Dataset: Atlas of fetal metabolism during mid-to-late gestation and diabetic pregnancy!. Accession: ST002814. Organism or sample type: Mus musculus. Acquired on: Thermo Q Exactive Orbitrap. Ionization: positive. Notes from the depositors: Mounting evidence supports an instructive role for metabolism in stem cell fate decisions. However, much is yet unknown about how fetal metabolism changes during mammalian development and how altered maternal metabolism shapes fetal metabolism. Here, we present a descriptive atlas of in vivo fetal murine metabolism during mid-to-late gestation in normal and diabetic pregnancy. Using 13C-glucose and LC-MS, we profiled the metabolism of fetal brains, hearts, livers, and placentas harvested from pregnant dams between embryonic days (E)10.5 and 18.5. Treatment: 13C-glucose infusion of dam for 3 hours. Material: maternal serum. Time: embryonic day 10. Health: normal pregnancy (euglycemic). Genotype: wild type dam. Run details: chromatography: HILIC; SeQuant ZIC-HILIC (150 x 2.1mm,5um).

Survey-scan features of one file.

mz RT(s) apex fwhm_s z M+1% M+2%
194.0219 299 3.7e4 19 - - -
192.0966 299 3.4e4 22 - - -
280.1381 299 3.1e4 31 - - -
155.0446 299 3.1e4 28 - - -
187.1075 299 3.0e4 31 - - -
127.0726 299 2.9e4 19 - - -
336.1913 299 2.8e4 19 - - -
161.1279 299 2.5e4 22 - - -
83.0607 299 2.1e4 80 - - -
189.0864 302 3.5e5 34 1 22 20
243.0522 302 3.5e5 19 1 13 -
104.0530 302 2.2e5 25 - - -
151.0575 302 1.1e5 25 - - -
118.1042 302 1.0e5 25 - - -
249.0600 302 8.2e4 16 - - -
354.1469 302 6.4e4 16 - - -
151.0548 302 5.3e4 28 - - -
763.2298 302 5.0e4 19 - - -
842.2461 302 4.6e4 13 - - -
338.1368 302 4.0e4 19 - - -
172.0599 302 2.8e4 19 - - -
319.1142 302 2.8e4 16 - - -
85.0245 302 2.8e4 29 - - -
74.0969 302 1.6e4 16 - - -
118.0988 305 1.8e5 16 - - -
431.1672 305 1.2e5 16 - - -
205.0857 305 1.1e5 19 - - -
132.0806 305 1.1e5 25 - - -
150.0519 305 1.0e5 16 - - -
205.0630 305 7.4e4 31 - - -
375.2014 305 6.8e4 19 - - -
393.1756 305 5.8e4 22 - - -
176.1277 305 4.5e4 63 - - -
150.0666 305 4.4e4 25 - - -
656.1668 305 2.7e4 16 - - -
201.1593 305 2.5e4 19 - - -
206.0664 305 2.4e4 28 - - -
134.0996 305 2.3e4 28 - - -
91.1398 305 2.1e4 13 - - -
160.0754 305 2.0e4 19 - - -
169.1330 305 1.5e4 19 - - -
159.0912 308 1.5e5 28 - - -
150.1063 308 1.5e5 25 - - -
205.1751 308 1.3e5 19 - - -
118.0655 308 1.1e5 35 - - -
170.0596 308 9.8e4 25 - - -
206.0941 308 9.5e4 25 - - -
75.1336 308 9.4e4 28 - - -
152.0469 308 8.5e4 225 - - -
130.0496 308 6.8e4 50 - - -
308.1593 308 6.0e4 19 - - -
134.1580 308 4.3e4 19 - - -
173.1279 308 3.8e4 63 - - -
75.2451 308 3.7e4 40 - - -
818.2685 308 3.5e4 16 - - -
168.1226 308 2.6e4 29 - - -
98.0966 308 2.2e4 16 - - -
146.0596 311 3.8e5 25 1 10 25
144.0804 311 2.3e5 22 1 11 -
136.0423 311 1.0e5 22 - - -
119.0160 311 1.0e5 22 - - -
116.1070 311 9.5e4 28 - - -
212.0820 311 7.4e4 66 - - -
162.1120 311 7.1e4 34 - - -
213.1225 311 5.6e4 63 - - -
443.2273 311 5.3e4 22 - - -
290.1699 311 3.9e4 19 - - -
188.0613 311 3.7e4 22 - - -
143.0724 311 3.5e4 19 - - -
130.0644 311 3.4e4 28 - - -
188.0980 311 3.3e4 25 - - -
143.1062 311 1.8e4 13 - - -
147.0760 314 2.6e5 22 1 8 -
674.2114 314 1.2e5 41 1 55 -
205.0194 314 1.2e5 19 - - -
132.0653 314 1.1e5 31 - - -
114.0549 314 9.0e4 28 - - -
205.0887 314 8.5e4 15 - - -
218.1128 314 8.1e4 28 - - -
363.1648 314 6.6e4 15 - - -
301.0103 314 6.3e4 40 - - -
129.0657 314 6.2e4 28 - - -
428.0793 314 4.6e4 12 - - -
188.0015 314 3.9e4 25 - - -
228.1952 314 3.0e4 114 - - -
587.0913 314 2.9e4 12 - - -
308.1265 314 2.7e4 19 - - -
208.0597 314 2.6e4 22 - - -
654.3291 314 2.4e4 53 - - -
166.0970 314 2.2e4 98 - - -
329.0942 318 1.5e5 43 - - -
261.1436 318 1.3e5 28 1 15 -
483.1179 318 1.1e5 22 - - -
509.1145 318 6.9e4 19 - - -
774.2431 318 5.8e4 31 1 56 -
410.1224 318 5.2e4 18 - - -
854.1746 318 5.2e4 31 1 55 -
134.0758 318 4.9e4 28 - - -
836.2055 318 4.4e4 34 - - -
184.0711 318 4.3e4 24 - - -
182.0478 318 3.7e4 15 - - -
616.2271 318 3.6e4 31 - - -
146.0266 318 3.5e4 120 - - -
141.1131 318 2.4e4 134 - - -
146.9800 318 2.2e4 22 - - -
111.0553 318 2.0e4 79 - - -
185.1282 318 1.8e4 34 - - -
434.3329 318 1.7e4 38 - - -
261.0837 321 2.8e5 18 1 12 -
359.1200 321 2.1e5 15 - - -
157.0603 321 1.3e5 25 - - -
137.0805 321 1.1e5 28 - - -
131.0813 321 9.1e4 25 - - -
613.1708 321 9.0e4 21 - - -
276.1950 321 6.8e4 132 - - -
82.9890 321 5.5e4 21 - - -
527.0515 321 5.4e4 31 - - -
101.0599 321 4.8e4 21 - - -
634.1642 321 3.9e4 25 - - -
605.1849 321 3.8e4 12 - - -
512.0978 321 3.0e4 34 - - -
487.0591 321 3.0e4 12 - - -
543.2328 321 2.7e4 12 - - -
154.0494 321 2.7e4 18 - - -
239.0073 324 2.1e5 28 - - -
371.1563 324 2.0e5 28 1 16 -
279.0286 324 1.9e5 24 - - -
174.0756 324 1.5e5 25 - - -
188.1275 324 1.1e5 31 - - -
119.0702 324 1.1e5 24 - - -
232.0937 324 9.0e4 18 - - -
222.0965 324 8.5e4 37 - - -
295.1280 324 6.1e4 31 - - -
322.0514 324 5.8e4 21 - - -
443.0522 324 4.2e4 15 - - -
919.2813 324 4.1e4 24 1 61 -
244.0744 324 4.0e4 21 - - -
469.0480 324 3.7e4 15 - - -
540.1759 324 3.4e4 12 - - -
642.1510 324 3.2e4 21 - - -
154.1070 324 3.2e4 25 - - -
287.0144 324 2.8e4 21 - - -
238.1278 324 2.7e4 28 - - -
266.1226 324 2.3e4 28 - - -
380.1303 324 2.3e4 12 - - -
447.0372 324 2.2e4 15 - - -
93.1328 324 2.2e4 37 - - -
264.0599 324 1.8e4 12 - - -
263.1228 327 2.6e5 31 1 12 -
444.1361 327 2.1e5 21 1 17 -
623.1230 327 2.0e5 21 1 18 -
645.1040 327 1.9e5 28 1 17 -
307.1125 327 1.6e5 25 - - -
431.0632 327 1.6e5 25 1 17 -
212.1269 327 1.3e5 25 - - -
631.1080 327 1.2e5 21 - - -
212.0129 327 1.1e5 43 - - -
814.2235 327 1.1e5 25 1 55 -
409.0816 327 1.1e5 21 - - -
501.0546 327 1.0e5 25 - - -
90.6904 327 7.7e4 18 - - -
400.2428 327 7.1e4 135 - - -
509.0405 327 6.2e4 28 - - -
412.1385 327 6.2e4 21 - - -
512.1643 327 5.4e4 21 - - -
165.0307 327 5.4e4 25 - - -
193.1179 327 4.7e4 15 - - -
430.0673 327 4.5e4 21 - - -
194.0478 327 4.2e4 28 - - -
382.0914 327 4.0e4 24 - - -
201.0395 327 3.9e4 24 - - -
212.1149 327 3.8e4 18 - - -
408.0863 327 3.8e4 21 - - -
483.0442 327 3.4e4 15 - - -
212.0739 327 3.3e4 47 - - -
461.0333 327 3.1e4 28 - - -
512.1448 327 2.9e4 12 - - -
212.0779 327 2.8e4 53 - - -
233.1125 327 2.6e4 18 - - -
316.1607 327 2.6e4 140 - - -
192.0862 327 2.5e4 28 - - -
104.0425 327 2.3e4 34 - - -
232.1172 327 2.1e4 18 - - -
215.1384 327 2.0e4 25 - - -
657.2006 330 1.4e5 98 - - -
201.0864 330 1.2e5 44 - - -
166.1070 330 1.2e5 18 - - -
526.1602 330 1.1e5 15 - - -
518.1744 330 1.1e5 15 - - -
212.1777 330 1.1e5 50 - - -
439.0513 330 9.0e4 25 - - -
201.1295 330 8.8e4 18 - - -
213.0935 330 8.0e4 50 - - -
201.0618 330 7.4e4 21 - - -
224.1122 330 7.3e4 37 - - -
653.0903 330 5.9e4 28 - - -
656.1452 330 4.4e4 31 - - -
313.1745 330 4.2e4 129 - - -
661.0774 330 3.8e4 21 - - -
450.0944 330 3.7e4 28 - - -
933.2969 330 3.4e4 12 - - -
90.8019 330 3.3e4 18 - - -
315.0788 330 3.3e4 31 - - -
129.1020 330 3.1e4 22 - - -
421.1070 330 2.9e4 19 - - -
257.1124 330 2.7e4 21 - - -
188.0912 330 2.6e4 63 - - -
587.0180 330 2.6e4 28 - - -
420.1242 330 2.4e4 18 - - -
365.2056 330 2.1e4 21 - - -
320.1693 330 2.1e4 19 - - -
217.1793 330 2.0e4 72 - - -
183.0413 330 2.0e4 15 - - -
175.0709 333 2.7e5 25 1 17 8
212.0904 333 2.5e5 28 - - -
396.1072 333 2.2e5 19 - - -
282.1186 333 2.1e5 22 - - -
422.1033 333 1.3e5 22 1 19 -
212.0839 333 1.2e5 66 - - -
118.0818 333 1.1e5 50 - - -
445.0595 333 1.1e5 37 - - -
199.1800 333 9.3e4 85 - - -
212.1051 333 9.3e4 47 - - -
259.0527 333 8.5e4 28 - - -
529.2172 333 8.3e4 19 - - -
276.1545 333 7.1e4 19 - - -
182.1018 333 6.0e4 25 - - -
359.1833 333 4.3e4 28 - - -
145.0968 333 4.0e4 28 - - -
212.0529 333 3.8e4 34 - - -
172.0961 333 3.6e4 85 - - -
455.1789 333 3.6e4 28 - - -
116.1434 333 3.2e4 25 - - -
667.0855 333 3.1e4 28 - - -
633.2012 333 3.0e4 85 - - -
246.1329 333 3.0e4 50 - - -
130.0496 333 2.8e4 41 - - -
605.0282 333 2.4e4 18 - - -
217.1541 333 2.2e4 19 - - -
104.0722 333 2.2e4 24 - - -
304.2471 333 2.2e4 78 - - -
188.1025 333 1.9e4 31 - - -
824.2045 333 1.8e4 15 - - -
118.0896 336 2.0e5 22 1 13 -
118.0906 336 1.9e5 28 1 13 -
356.2165 336 1.6e5 25 1 23 -
292.1491 336 7.3e4 22 - - -
158.0443 336 4.3e4 22 - - -
130.1588 336 3.8e4 37 - - -
538.0942 336 2.9e4 40 - - -
282.1538 336 2.6e4 15 - - -
500.2951 336 2.6e4 25 - - -
330.0977 336 2.2e4 34 - - -
104.0593 336 1.7e4 25 - - -
124.0867 339 1.9e5 50 - - -
212.0605 339 1.2e5 31 - - -
731.2590 339 9.4e4 16 1 40 -
212.1737 339 8.2e4 31 - - -
327.0068 339 6.7e4 69 - - -
164.0735 339 6.0e4 19 - - -
500.0808 339 4.4e4 22 - - -
84.0812 339 4.2e4 25 - - -
170.0677 339 4.1e4 28 - - -
272.0883 339 3.8e4 16 - - -
245.0761 339 3.4e4 22 - - -
81.5835 339 3.1e4 19 - - -
170.1516 339 3.1e4 28 - - -
339.1752 339 3.1e4 22 - - -
404.9841 339 3.1e4 43 - - -
244.1172 339 3.0e4 53 - - -
216.1224 339 2.9e4 34 - - -
127.0500 339 2.8e4 25 - - -
147.0470 339 2.3e4 16 - - -
196.0798 339 2.3e4 69 - - -
168.0651 339 1.7e4 25 - - -
74.0969 339 1.5e4 34 - - -
118.1211 342 2.3e5 25 - - -
614.1791 342 2.1e5 88 1 36 -
118.0827 342 1.7e5 10 - - -
341.1727 342 1.5e5 22 1 15 -
212.0862 342 1.4e5 31 - - -
118.0683 342 8.2e4 31 - - -
245.0152 342 8.2e4 50 - - -
81.4720 342 7.4e4 22 - - -
745.2528 342 6.5e4 25 1 60 -
171.0893 342 6.3e4 37 - - -
658.2039 342 5.8e4 92 - - -
352.1699 342 4.5e4 16 - - -
155.0098 342 4.2e4 22 - - -
336.2004 342 3.6e4 13 - - -
170.0844 342 3.5e4 25 - - -
170.0859 342 3.2e4 19 - - -
170.0331 342 3.1e4 37 - - -
187.1073 342 3.0e4 22 - - -
172.0364 342 2.3e4 16 - - -
177.0863 342 1.8e4 13 - - -
171.0953 345 3.5e5 37 - - -
118.0997 345 2.6e5 19 - - -
194.1018 345 1.6e5 22 - - -
482.1532 345 1.1e5 28 1 14 -
267.0577 345 9.9e4 19 - - -
294.0895 345 7.4e4 22 - - -
240.1082 345 6.1e4 25 - - -
257.0735 345 2.9e4 13 - - -
196.0633 345 2.6e4 13 - - -
456.1023 345 2.4e4 26 - - -
162.0496 345 2.2e4 16 - - -
235.0920 345 2.0e4 19 - - -
143.1063 345 1.8e4 22 - - -
316.1144 349 2.6e5 19 1 12 -
162.0215 349 1.2e5 76 - - -
173.0916 349 7.7e4 32 - - -
180.0319 349 5.3e4 63 - - -
170.1168 349 4.2e4 43 - - -
245.1487 349 2.4e4 22 - - -
381.1789 349 2.0e4 19 - - -
334.1850 349 1.9e4 19 - - -
504.1353 349 1.5e4 13 - - -
150.1121 349 1.5e4 29 - - -
70.0657 352 3.1e5 13 - - -
203.1384 352 6.9e4 25 - - -
90.0916 352 3.7e4 39 - - -
320.1594 352 2.8e4 19 - - -
190.0494 352 2.2e4 41 - - -
227.1383 352 2.0e4 41 - - -
116.0656 355 2.8e5 19 - - -
116.0788 355 1.7e5 22 - - -
116.0546 355 1.4e5 22 - - -
116.0608 355 1.2e5 23 - - -
116.0631 355 1.0e5 22 - - -
354.2008 355 6.0e4 25 - - -
250.1388 355 5.8e4 25 - - -
113.1076 355 3.8e4 19 - - -
227.0784 355 3.3e4 26 - - -
219.1220 355 3.3e4 22 - - -
160.0964 358 2.2e5 29 1 9 -
219.1331 358 5.8e4 25 - - -
212.0097 358 5.4e4 38 - - -
288.1542 358 5.2e4 32 - - -
120.0840 358 4.9e4 29 - - -
236.1485 358 4.4e4 29 - - -
81.2481 358 3.9e4 16 - - -
245.1235 358 3.8e4 22 - - -
785.2588 358 3.6e4 19 - - -
160.0341 358 3.1e4 19 - - -
212.1148 358 3.1e4 19 - - -
241.1039 358 1.8e4 12 - - -
273.1072 358 1.7e4 13 - - -
113.0348 358 1.5e4 16 - - -
116.0672 361 3.1e5 16 - - -
116.0533 361 1.9e5 20 1 14 -
116.0647 361 1.6e5 16 - - -
116.0885 361 1.1e5 19 - - -
138.0521 361 1.0e5 22 - - -
729.2408 361 6.3e4 22 1 58 -
211.1046 361 5.7e4 22 - - -
286.1750 361 5.0e4 25 - - -
117.0595 361 4.8e4 13 - - -
205.1177 361 4.3e4 29 - - -
217.1176 361 4.1e4 26 - - -
133.0434 361 3.3e4 20 - - -
309.1466 361 3.0e4 19 - - -
71.0690 361 2.6e4 13 - - -
187.1436 361 2.4e4 13 - - -
136.0753 365 3.3e5 26 - - -
117.0677 365 1.8e5 25 - - -
970.3642 365 7.2e4 35 - - -
382.1246 365 5.0e4 16 - - -
157.0968 365 3.1e4 48 - - -
297.1434 365 3.1e4 16 - - -
190.1431 365 2.7e4 20 - - -
971.1448 365 2.6e4 19 3 158 -
797.2476 368 3.0e5 23 1 49 15
748.2271 368 2.2e5 26 1 56 12
155.0422 368 2.0e5 26 1 10 -
90.0552 368 1.3e5 26 - - -
226.0442 368 7.3e4 26 - - -
970.5877 368 7.1e4 23 - - -
122.1163 368 6.6e4 26 - - -
116.0806 368 6.3e4 26 - - -
970.6978 368 5.6e4 26 1 74 -
314.1333 368 5.2e4 16 - - -
123.0439 368 4.9e4 19 - - -
119.0489 368 4.5e4 23 - - -
180.0683 368 4.0e4 19 - - -
819.2289 368 3.7e4 16 - - -
972.4776 368 2.9e4 16 - - -
134.0574 368 2.7e4 20 - - -
854.3046 368 2.3e4 42 - - -
122.0638 368 2.3e4 16 - - -
209.0682 368 2.2e4 61 - - -
165.0541 371 3.4e5 23 1 9 -
146.0808 371 3.0e5 26 - - -
162.0876 371 2.6e5 23 - - -
143.0811 371 2.2e5 23 - - -
160.1089 371 1.7e5 23 - - -
254.1225 371 1.4e5 23 - - -
393.1673 371 1.1e5 23 - - -
279.0999 371 8.5e4 26 - - -
147.0436 371 6.9e4 23 - - -
